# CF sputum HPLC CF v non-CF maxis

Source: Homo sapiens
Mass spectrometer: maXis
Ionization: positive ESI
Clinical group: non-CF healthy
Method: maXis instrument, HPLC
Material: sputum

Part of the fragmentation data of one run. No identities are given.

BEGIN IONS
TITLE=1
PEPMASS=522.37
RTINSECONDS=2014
70.71 10
104.11 39
120.97 7
125.00 7
184.08 100
185.08 11
258.12 16
264.15 10
275.91 8
303.20 8
318.24 8
339.30 11
522.37 8
522.60 9
END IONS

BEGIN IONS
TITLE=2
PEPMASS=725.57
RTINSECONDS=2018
184.07 12
185.09 9
226.96 13
280.27 10
542.51 56
543.51 22
544.50 13
622.48 9
665.78 9
666.50 100
667.51 54
668.51 18
670.52 11
725.57 44
END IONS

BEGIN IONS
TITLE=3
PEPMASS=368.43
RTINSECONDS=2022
109.07 5
118.04 5
142.16 5
161.14 4
197.06 4
222.04 4
268.27 3
316.27 4
368.43 100
END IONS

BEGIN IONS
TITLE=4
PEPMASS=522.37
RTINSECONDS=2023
104.11 31
156.02 8
163.08 7
184.08 100
185.08 12
211.10 7
242.08 6
254.28 7
258.11 11
293.13 7
316.19 6
339.30 26
522.36 7
522.61 7
END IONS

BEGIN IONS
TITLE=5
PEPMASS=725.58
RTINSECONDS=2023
146.99 12
184.07 29
226.96 11
227.96 8
308.96 7
392.91 8
520.54 7
542.51 52
543.50 18
544.52 10
666.50 100
667.51 54
668.50 7
725.57 44
END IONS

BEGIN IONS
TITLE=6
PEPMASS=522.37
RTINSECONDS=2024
95.29 9
98.99 8
104.11 31
105.11 8
122.11 8
155.02 8
166.07 10
166.55 8
173.02 10
184.08 100
218.60 9
339.30 39
505.37 13
522.61 12
END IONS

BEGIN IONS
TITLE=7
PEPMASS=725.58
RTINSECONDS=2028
71.88 7
146.99 18
184.08 15
226.96 8
287.40 7
393.33 8
542.50 66
543.51 25
544.51 9
666.50 100
667.50 32
668.50 25
725.58 41
725.69 11
END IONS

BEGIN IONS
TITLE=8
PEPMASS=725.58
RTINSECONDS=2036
146.95 9
146.98 22
158.97 14
184.08 17
206.06 9
226.96 9
240.82 9
365.14 12
542.51 52
543.50 18
544.50 15
666.50 100
667.51 45
725.57 49
END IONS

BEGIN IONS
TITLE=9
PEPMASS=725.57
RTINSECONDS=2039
146.99 25
184.08 12
186.08 9
258.90 8
360.26 8
361.30 8
520.51 9
542.51 71
543.51 46
666.50 100
667.50 37
668.52 11
668.60 8
725.57 48
END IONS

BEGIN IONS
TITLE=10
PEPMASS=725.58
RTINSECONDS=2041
97.11 10
146.98 26
158.97 12
226.95 9
337.28 9
362.94 10
421.26 8
542.51 63
543.51 25
658.25 8
666.51 100
667.50 42
668.50 10
725.57 82
END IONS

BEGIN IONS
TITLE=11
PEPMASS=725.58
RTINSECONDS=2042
146.99 20
148.99 9
149.04 8
184.08 8
381.30 9
520.52 11
520.58 8
542.51 44
543.51 38
544.51 24
666.50 100
667.51 47
668.50 8
725.58 50
END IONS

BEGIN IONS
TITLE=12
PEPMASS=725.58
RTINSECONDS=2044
125.10 5
146.98 23
206.07 6
233.82 6
336.93 5
362.94 8
542.39 6
542.50 38
543.51 8
544.52 7
666.50 100
667.50 30
668.52 5
725.57 34
END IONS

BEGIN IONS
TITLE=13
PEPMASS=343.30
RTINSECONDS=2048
121.10 7
125.90 8
156.10 6
157.07 7
159.05 6
163.08 6
184.08 100
193.12 7
216.22 7
240.24 7
243.14 7
264.28 28
265.28 13
274.18 6
END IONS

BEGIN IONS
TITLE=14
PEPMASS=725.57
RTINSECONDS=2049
74.22 8
146.99 14
184.08 15
205.12 8
273.19 8
366.91 10
520.53 10
542.50 69
543.51 20
544.51 9
666.50 100
667.50 55
668.52 15
725.58 57
END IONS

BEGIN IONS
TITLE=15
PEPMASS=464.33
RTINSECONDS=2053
97.09 9
107.09 9
109.10 10
119.26 9
121.11 10
155.01 16
156.80 10
173.70 9
184.09 9
213.70 10
292.31 100
293.31 21
310.32 27
391.29 11
END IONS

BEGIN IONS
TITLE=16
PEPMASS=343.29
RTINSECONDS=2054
95.47 8
125.00 7
137.13 7
166.07 7
180.45 6
184.08 100
185.08 9
256.27 6
264.13 8
264.27 53
265.28 14
266.29 9
341.21 8
341.32 7
END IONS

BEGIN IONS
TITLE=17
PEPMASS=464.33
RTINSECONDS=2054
109.11 7
124.12 13
125.96 8
142.03 10
155.01 14
158.97 13
177.13 8
226.97 7
265.16 7
292.31 100
293.31 14
310.32 8
390.28 7
391.29 18
END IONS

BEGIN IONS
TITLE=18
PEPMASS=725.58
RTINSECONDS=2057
146.98 21
158.97 6
184.08 11
195.79 7
226.96 11
520.52 6
542.50 65
543.51 24
544.52 7
666.50 100
667.51 42
668.50 11
668.53 17
725.57 56
END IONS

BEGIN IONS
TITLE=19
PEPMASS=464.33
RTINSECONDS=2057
90.98 9
98.99 10
109.10 8
124.02 9
124.12 8
142.03 13
155.01 15
158.97 8
243.14 10
292.31 100
293.31 12
310.32 51
315.16 9
327.30 9
END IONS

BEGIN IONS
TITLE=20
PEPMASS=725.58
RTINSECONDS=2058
146.99 22
161.14 8
184.08 12
184.10 9
206.05 8
404.93 7
542.50 68
543.51 53
543.58 8
544.51 17
666.50 100
667.51 41
668.50 18
725.58 57
END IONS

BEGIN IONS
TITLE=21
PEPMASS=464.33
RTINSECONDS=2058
52.19 7
54.80 8
110.10 7
113.77 7
121.10 8
133.09 7
155.02 13
198.05 7
211.29 8
292.31 100
293.31 36
310.32 25
327.30 12
464.33 8
END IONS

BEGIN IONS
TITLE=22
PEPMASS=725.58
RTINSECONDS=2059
146.98 14
147.99 7
184.08 6
226.96 15
502.51 8
520.52 10
542.50 76
543.50 32
544.50 12
666.50 100
667.50 32
668.51 8
669.52 7
725.57 38
END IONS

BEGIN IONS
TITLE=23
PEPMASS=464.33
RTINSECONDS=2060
137.14 8
143.83 8
155.01 16
158.97 11
195.11 8
200.97 8
226.26 7
243.14 20
292.14 7
292.31 100
293.31 40
310.32 43
311.32 11
390.28 17
END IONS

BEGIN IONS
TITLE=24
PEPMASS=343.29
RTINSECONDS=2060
157.07 11
184.08 100
185.08 5
240.23 10
241.25 6
251.17 7
255.24 7
256.27 15
264.27 69
264.33 7
265.25 7
265.28 11
266.29 7
341.31 7
END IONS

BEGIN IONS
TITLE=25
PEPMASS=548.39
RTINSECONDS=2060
46.86 9
63.71 7
104.11 41
104.13 7
105.12 8
110.77 7
115.97 11
116.90 7
184.08 100
185.08 9
258.11 12
265.25 8
530.39 9
548.38 14
END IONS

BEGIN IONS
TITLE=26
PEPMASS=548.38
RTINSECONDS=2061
104.11 48
125.00 7
129.99 5
159.68 8
184.08 100
185.08 9
194.06 8
208.00 8
209.05 5
258.12 19
460.26 7
471.30 6
530.38 8
548.39 11
END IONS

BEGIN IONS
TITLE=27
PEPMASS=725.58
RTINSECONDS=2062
130.79 7
146.98 19
155.02 7
184.08 20
226.96 7
335.26 7
542.50 58
543.27 8
543.51 29
666.50 100
667.50 44
667.56 10
668.51 8
725.58 55
END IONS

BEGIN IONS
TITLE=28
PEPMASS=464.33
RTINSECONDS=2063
61.76 6
98.99 9
143.09 6
155.01 9
173.03 10
173.53 7
243.14 7
266.29 11
292.31 100
293.31 27
294.31 10
310.32 21
390.29 16
464.32 6
END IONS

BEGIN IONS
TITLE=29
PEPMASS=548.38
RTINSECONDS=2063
62.90 6
64.28 6
98.99 7
104.11 36
105.11 6
115.96 9
151.16 7
168.95 6
184.08 100
185.08 14
339.29 11
388.14 7
461.24 7
548.39 12
END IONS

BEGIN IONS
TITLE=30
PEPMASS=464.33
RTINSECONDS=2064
74.91 6
90.76 5
98.99 6
107.09 6
142.03 10
166.05 5
196.22 6
243.15 8
292.31 100
293.31 25
310.32 35
311.33 5
390.28 8
464.33 5
END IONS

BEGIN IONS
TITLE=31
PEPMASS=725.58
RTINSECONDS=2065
119.09 7
135.10 7
146.98 21
184.08 12
502.51 10
520.53 10
542.50 74
543.51 28
544.51 11
666.50 100
667.50 51
668.51 16
669.49 11
725.58 58
END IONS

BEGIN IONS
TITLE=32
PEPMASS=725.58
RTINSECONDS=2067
146.98 12
184.08 9
201.17 5
242.93 5
475.82 5
542.16 7
542.50 58
543.51 21
544.50 11
666.50 100
667.50 37
668.51 10
725.57 38
725.69 8
END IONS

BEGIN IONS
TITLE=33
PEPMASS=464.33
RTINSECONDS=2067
107.08 5
123.11 6
126.13 5
142.03 8
152.15 5
155.01 9
173.02 7
272.31 8
292.31 100
293.31 39
310.32 25
385.31 9
390.29 10
446.36 6
END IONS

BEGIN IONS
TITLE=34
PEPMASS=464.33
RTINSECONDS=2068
98.99 6
100.12 6
125.12 7
159.04 6
159.98 6
183.93 6
241.37 6
266.28 6
292.31 100
293.31 20
310.32 19
311.32 12
390.29 13
447.31 9
END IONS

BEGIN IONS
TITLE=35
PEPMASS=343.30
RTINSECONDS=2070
52.58 7
109.10 7
119.65 9
125.00 8
140.18 8
159.02 8
161.14 9
183.89 9
184.08 100
185.08 7
264.28 48
265.29 19
297.14 7
343.23 7
END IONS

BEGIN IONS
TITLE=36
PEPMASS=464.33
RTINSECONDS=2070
93.07 6
98.99 6
124.02 6
153.15 6
155.02 13
158.97 6
254.30 6
291.70 6
292.31 100
293.31 38
310.32 48
311.32 6
390.28 15
391.29 10
END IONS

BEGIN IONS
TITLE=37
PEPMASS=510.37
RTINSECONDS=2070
104.11 35
113.13 8
124.94 8
125.00 9
167.99 11
184.08 100
185.08 11
186.09 14
404.81 8
447.24 15
448.24 14
492.34 11
493.37 9
508.29 14
END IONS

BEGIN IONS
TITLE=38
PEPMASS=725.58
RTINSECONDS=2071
109.10 8
146.98 28
184.08 35
226.96 10
308.31 8
362.93 7
542.50 100
543.51 26
544.51 8
648.48 7
666.50 81
667.50 35
668.52 15
725.58 82
END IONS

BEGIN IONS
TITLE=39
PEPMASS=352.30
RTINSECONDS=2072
99.06 4
113.05 4
117.07 9
125.00 6
142.12 4
184.08 100
185.08 9
186.09 4
197.18 3
256.27 5
264.28 64
265.28 11
295.28 6
352.26 4
END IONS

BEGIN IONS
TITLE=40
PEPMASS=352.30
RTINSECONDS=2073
101.05 6
109.11 3
123.12 3
125.00 5
184.08 100
184.62 3
185.09 7
223.09 3
262.55 3
264.28 51
265.28 15
265.32 3
313.30 4
331.30 4
END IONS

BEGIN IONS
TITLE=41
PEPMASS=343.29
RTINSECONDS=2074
93.14 8
105.04 9
108.14 6
170.13 9
170.98 6
184.08 100
185.08 12
186.08 8
222.23 6
240.24 12
244.26 6
256.25 7
264.28 51
265.28 19
END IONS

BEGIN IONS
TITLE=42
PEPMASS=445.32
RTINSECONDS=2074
128.96 6
172.44 6
175.04 7
248.13 5
443.31 4
445.32 100
445.45 5
445.63 6
END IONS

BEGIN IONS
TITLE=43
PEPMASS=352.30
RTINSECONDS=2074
87.53 4
113.08 4
125.00 7
166.07 6
184.08 100
185.08 9
186.08 6
209.17 4
256.27 8
257.28 5
264.28 82
265.28 19
266.29 5
313.30 5
END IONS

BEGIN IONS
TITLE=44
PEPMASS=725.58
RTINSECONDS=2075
117.10 6
146.98 18
184.08 12
226.96 6
364.28 5
540.64 6
542.50 89
543.51 29
544.52 6
666.50 100
667.18 5
667.50 69
668.51 12
725.58 85
END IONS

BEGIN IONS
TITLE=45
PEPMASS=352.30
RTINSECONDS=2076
91.14 2
97.11 2
101.05 3
113.08 3
121.11 2
125.00 4
172.26 2
178.39 2
184.08 100
185.08 9
186.08 4
256.27 5
264.28 47
265.28 13
END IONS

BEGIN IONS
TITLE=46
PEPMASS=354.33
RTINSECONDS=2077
98.99 6
99.06 6
110.11 5
114.24 5
124.14 5
125.00 29
135.12 5
147.08 5
166.07 6
182.20 4
184.08 100
185.08 4
264.27 53
265.28 20
END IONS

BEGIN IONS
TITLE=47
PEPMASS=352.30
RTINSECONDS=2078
77.62 3
98.99 6
113.08 5
125.00 4
136.09 4
184.08 100
184.78 3
185.08 12
235.25 4
256.27 4
257.29 4
264.28 71
265.28 20
350.26 3
END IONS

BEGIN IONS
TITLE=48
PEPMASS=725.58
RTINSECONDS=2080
146.99 7
184.08 9
253.19 4
360.27 6
383.88 5
542.51 47
543.51 23
544.52 13
545.51 4
666.50 100
667.50 31
668.50 10
669.49 5
725.58 51
END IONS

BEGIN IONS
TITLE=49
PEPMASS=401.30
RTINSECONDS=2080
126.06 9
131.01 8
150.06 9
175.12 9
184.08 35
185.09 8
202.02 8
203.18 10
221.04 8
230.09 9
283.28 9
311.31 9
362.23 9
401.30 100
END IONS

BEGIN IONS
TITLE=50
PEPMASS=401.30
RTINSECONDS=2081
53.50 11
158.01 7
184.03 7
184.08 20
198.97 7
209.07 7
209.09 8
222.05 7
239.00 9
254.08 8
265.27 9
283.27 9
401.30 100
401.51 10
END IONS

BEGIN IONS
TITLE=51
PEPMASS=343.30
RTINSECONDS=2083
109.11 8
120.09 8
125.00 15
180.02 7
184.08 100
185.08 7
240.24 15
241.24 8
250.25 9
264.27 44
265.28 14
292.06 8
309.28 7
325.20 7
END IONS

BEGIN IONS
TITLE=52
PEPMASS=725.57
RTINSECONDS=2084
146.99 14
171.10 4
184.08 5
206.06 6
226.96 7
274.19 4
280.26 5
542.50 33
543.51 25
544.51 7
666.50 100
667.50 32
668.50 11
725.58 46
END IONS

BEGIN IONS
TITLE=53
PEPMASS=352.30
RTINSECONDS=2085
80.54 3
113.08 3
125.00 4
183.87 3
184.08 100
185.08 8
193.20 4
195.13 3
224.67 3
253.22 3
264.28 52
265.28 12
342.80 3
352.29 8
END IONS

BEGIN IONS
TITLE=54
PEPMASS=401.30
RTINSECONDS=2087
139.04 9
142.94 8
145.03 7
184.08 20
185.08 8
215.05 8
226.99 7
242.06 7
255.02 8
263.11 7
264.11 7
291.04 7
401.29 100
401.68 8
END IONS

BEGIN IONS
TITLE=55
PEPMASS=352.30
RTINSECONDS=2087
92.19 3
113.08 5
117.08 4
125.00 11
138.13 3
169.04 4
183.50 3
184.08 100
185.08 5
256.27 11
264.28 67
265.28 18
331.30 5
352.29 4
END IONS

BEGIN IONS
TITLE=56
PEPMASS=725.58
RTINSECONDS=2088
146.99 24
226.98 7
264.15 5
264.27 8
280.27 8
336.93 5
520.52 6
542.50 59
543.51 23
544.50 5
666.50 100
667.50 55
668.51 15
725.58 72
END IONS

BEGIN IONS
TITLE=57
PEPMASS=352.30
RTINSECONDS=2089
72.03 3
95.08 3
99.07 7
113.08 7
125.00 6
127.00 3
184.08 100
185.08 9
256.27 13
264.27 73
265.28 11
266.28 6
313.31 4
352.28 4
END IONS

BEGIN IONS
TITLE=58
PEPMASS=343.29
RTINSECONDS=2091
105.04 8
126.01 7
151.06 10
184.08 100
184.12 8
227.19 8
240.24 11
256.26 8
264.28 76
264.36 8
265.28 26
296.30 8
301.21 8
343.23 17
END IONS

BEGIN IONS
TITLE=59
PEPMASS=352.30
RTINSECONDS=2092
94.08 3
95.97 3
121.10 4
125.00 9
137.40 3
158.74 3
184.08 100
185.08 9
256.27 14
264.28 65
265.28 14
295.29 4
313.30 3
350.30 4
END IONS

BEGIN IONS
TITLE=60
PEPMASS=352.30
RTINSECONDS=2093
91.05 3
99.07 4
164.15 3
168.12 3
183.35 3
184.08 100
185.08 6
189.14 3
256.27 8
264.27 75
265.28 20
296.30 3
313.30 4
352.30 4
END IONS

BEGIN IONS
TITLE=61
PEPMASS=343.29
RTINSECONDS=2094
125.00 7
132.38 8
163.08 22
177.45 8
184.08 100
194.23 7
240.23 15
241.24 9
256.28 9
264.27 59
266.29 14
296.20 7
296.30 7
303.16 9
END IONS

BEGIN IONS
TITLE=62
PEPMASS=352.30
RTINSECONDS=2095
49.32 2
82.14 3
99.06 7
125.00 7
131.09 3
132.10 3
184.08 100
185.08 11
217.08 3
256.27 7
264.27 43
264.34 3
265.28 18
266.28 4
END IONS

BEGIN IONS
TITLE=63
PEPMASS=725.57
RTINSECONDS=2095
104.11 9
146.99 17
206.06 6
226.96 5
279.27 5
520.52 10
542.51 61
543.51 26
544.51 5
666.50 100
667.51 46
668.51 19
669.52 5
725.57 74
END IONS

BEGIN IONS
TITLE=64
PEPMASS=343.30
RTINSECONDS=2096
107.08 6
121.10 6
125.00 21
153.67 6
165.08 7
167.15 7
184.08 100
186.08 7
209.21 7
240.23 10
256.26 7
257.27 6
264.28 45
265.28 14
END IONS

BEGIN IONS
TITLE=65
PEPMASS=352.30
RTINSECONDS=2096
102.13 3
111.12 3
113.09 6
125.00 7
129.08 3
156.75 3
158.40 3
184.08 100
185.08 12
217.13 3
247.25 3
256.27 6
264.28 76
265.28 14
END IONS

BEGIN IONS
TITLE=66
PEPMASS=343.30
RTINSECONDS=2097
87.05 9
120.32 10
129.18 9
138.14 9
182.65 9
184.08 100
185.08 12
201.07 9
222.24 11
240.24 21
256.26 9
263.81 10
264.28 60
265.28 20
END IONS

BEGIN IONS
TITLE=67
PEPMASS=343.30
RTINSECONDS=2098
48.72 9
93.08 9
184.08 100
240.24 13
250.25 12
256.26 11
264.28 39
265.28 27
268.08 9
296.31 8
332.21 8
341.27 11
341.41 8
343.21 8
END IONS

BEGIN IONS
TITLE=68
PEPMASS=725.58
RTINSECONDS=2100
104.12 6
146.99 22
184.08 8
201.14 7
226.96 10
542.50 73
543.51 36
544.52 8
544.66 6
666.50 100
667.50 57
668.50 12
725.29 7
725.58 67
END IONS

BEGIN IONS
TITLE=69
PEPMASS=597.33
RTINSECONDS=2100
72.99 7
101.00 7
104.11 9
158.97 8
195.00 7
226.96 14
259.18 8
267.09 8
301.22 7
362.94 10
431.27 7
594.38 7
597.33 100
597.49 10
END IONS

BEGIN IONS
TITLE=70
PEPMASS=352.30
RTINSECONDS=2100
60.39 3
97.05 3
109.10 3
125.01 8
131.86 3
184.08 100
185.08 13
256.27 3
264.28 54
265.28 9
266.29 4
307.19 3
331.32 6
352.29 7
END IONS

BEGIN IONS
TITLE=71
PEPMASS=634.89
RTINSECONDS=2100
158.74 8
158.97 32
164.62 9
226.96 100
227.96 9
294.95 5
362.94 16
365.14 9
371.25 8
406.91 9
497.30 9
END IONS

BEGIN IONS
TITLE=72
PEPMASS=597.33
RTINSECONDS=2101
74.78 6
106.07 5
119.81 5
193.00 6
226.96 10
247.02 5
283.09 5
312.14 5
340.37 6
436.21 4
536.28 6
548.42 5
595.39 5
597.33 100
END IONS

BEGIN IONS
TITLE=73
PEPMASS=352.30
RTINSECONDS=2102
99.07 5
104.11 3
113.08 6
123.12 4
125.00 11
131.09 5
135.12 3
184.08 100
185.08 8
256.27 3
264.28 46
265.28 13
329.74 3
350.18 4
END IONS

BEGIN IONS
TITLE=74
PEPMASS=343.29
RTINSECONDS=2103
91.06 8
137.13 8
145.11 9
163.08 9
184.08 100
185.08 12
240.24 20
250.26 8
256.27 17
264.28 76
265.27 17
283.21 8
341.21 8
341.35 8
END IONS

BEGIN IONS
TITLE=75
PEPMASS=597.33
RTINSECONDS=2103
133.09 4
157.12 5
192.22 5
194.06 5
200.96 5
226.96 10
261.08 4
274.96 6
281.12 6
313.29 5
362.86 6
435.20 7
526.40 5
597.33 100
END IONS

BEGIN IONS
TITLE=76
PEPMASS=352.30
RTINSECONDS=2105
57.89 3
99.07 4
110.11 4
125.00 8
147.29 3
180.18 4
184.08 100
185.08 5
256.27 5
264.28 42
265.28 12
287.20 3
313.31 4
352.29 6
END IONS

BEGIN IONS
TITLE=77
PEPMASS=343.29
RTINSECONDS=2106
163.08 13
164.06 9
172.92 8
178.07 8
184.08 100
236.24 9
237.24 9
241.24 8
251.26 9
264.28 76
265.28 13
301.23 13
341.40 9
343.17 9
END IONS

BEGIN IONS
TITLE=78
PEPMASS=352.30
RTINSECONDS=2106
113.08 4
125.00 9
131.09 6
184.08 100
185.08 6
239.24 3
256.27 5
264.27 54
265.28 14
295.28 4
331.32 4
349.18 3
352.26 4
352.29 4
END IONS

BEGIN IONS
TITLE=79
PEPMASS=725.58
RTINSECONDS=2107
146.99 22
177.04 5
184.08 5
206.05 5
283.26 5
520.53 5
542.50 62
543.51 15
666.50 100
667.50 44
667.58 6
668.50 8
723.55 5
725.57 61
END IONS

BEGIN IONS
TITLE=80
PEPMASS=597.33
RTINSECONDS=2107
104.11 4
135.01 3
146.99 3
155.10 3
172.16 3
226.96 9
264.93 3
268.98 3
362.92 3
435.19 6
527.13 3
527.33 5
595.38 5
597.33 100
END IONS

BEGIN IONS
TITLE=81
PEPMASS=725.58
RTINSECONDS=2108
104.11 6
146.98 7
184.07 6
226.96 4
264.28 4
294.96 4
520.53 5
542.50 49
543.51 19
666.50 100
667.50 38
668.51 6
669.50 4
725.57 57
END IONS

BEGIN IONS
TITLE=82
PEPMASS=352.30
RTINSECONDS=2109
99.07 9
113.08 5
125.00 11
131.10 3
136.03 3
150.86 3
184.08 100
185.08 11
256.27 4
264.27 71
265.28 15
313.30 4
350.20 4
352.29 6
END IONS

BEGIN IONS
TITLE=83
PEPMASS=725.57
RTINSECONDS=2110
55.77 5
146.98 18
226.96 9
319.90 5
359.27 6
365.42 5
542.50 69
543.51 37
544.51 9
577.58 5
666.50 97
667.50 55
668.51 13
725.58 100
END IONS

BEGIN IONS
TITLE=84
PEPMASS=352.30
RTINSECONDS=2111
99.07 5
104.11 3
109.11 3
125.00 7
131.09 3
184.08 100
185.08 9
186.08 4
256.27 5
257.28 4
264.28 72
265.28 20
266.28 4
352.29 8
END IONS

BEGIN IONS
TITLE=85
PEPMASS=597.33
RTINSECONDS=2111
104.11 3
128.96 3
146.98 4
184.08 3
195.11 3
197.01 3
226.96 4
281.08 3
294.94 3
375.17 4
550.78 4
594.51 5
595.39 5
597.33 100
END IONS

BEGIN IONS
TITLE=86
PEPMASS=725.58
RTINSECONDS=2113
146.98 12
226.96 8
280.28 8
365.14 5
421.25 5
502.52 6
520.53 6
542.50 67
543.51 24
544.51 8
666.50 100
667.51 38
668.50 5
725.58 69
END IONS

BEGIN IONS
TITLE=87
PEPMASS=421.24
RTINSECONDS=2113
108.50 6
141.09 14
146.98 100
147.99 6
185.08 6
203.05 16
221.06 32
222.06 12
320.99 6
321.15 57
322.15 17
323.17 7
419.24 6
421.24 27
END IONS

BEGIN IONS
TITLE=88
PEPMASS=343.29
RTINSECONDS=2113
115.64 8
125.00 16
148.62 8
163.08 12
184.08 100
185.08 11
240.24 15
250.17 9
250.48 8
256.27 12
264.03 8
264.27 54
265.29 10
266.28 8
END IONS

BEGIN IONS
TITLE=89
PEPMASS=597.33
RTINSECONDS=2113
104.11 13
171.11 9
189.96 7
201.96 7
226.96 11
242.93 7
335.26 7
362.93 10
372.27 7
421.24 7
435.20 6
471.30 7
597.33 100
END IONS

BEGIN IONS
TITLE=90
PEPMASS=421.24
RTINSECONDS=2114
146.98 100
155.80 6
165.00 7
183.05 7
195.55 6
203.05 14
205.01 6
220.72 6
221.06 69
247.07 9
281.12 6
321.15 94
322.16 10
421.24 37
END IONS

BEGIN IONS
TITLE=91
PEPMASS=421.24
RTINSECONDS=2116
133.00 6
141.09 14
142.11 5
146.99 100
158.98 7
165.00 8
184.07 6
203.05 19
221.06 78
222.07 14
226.04 6
321.15 85
322.15 12
421.24 39
END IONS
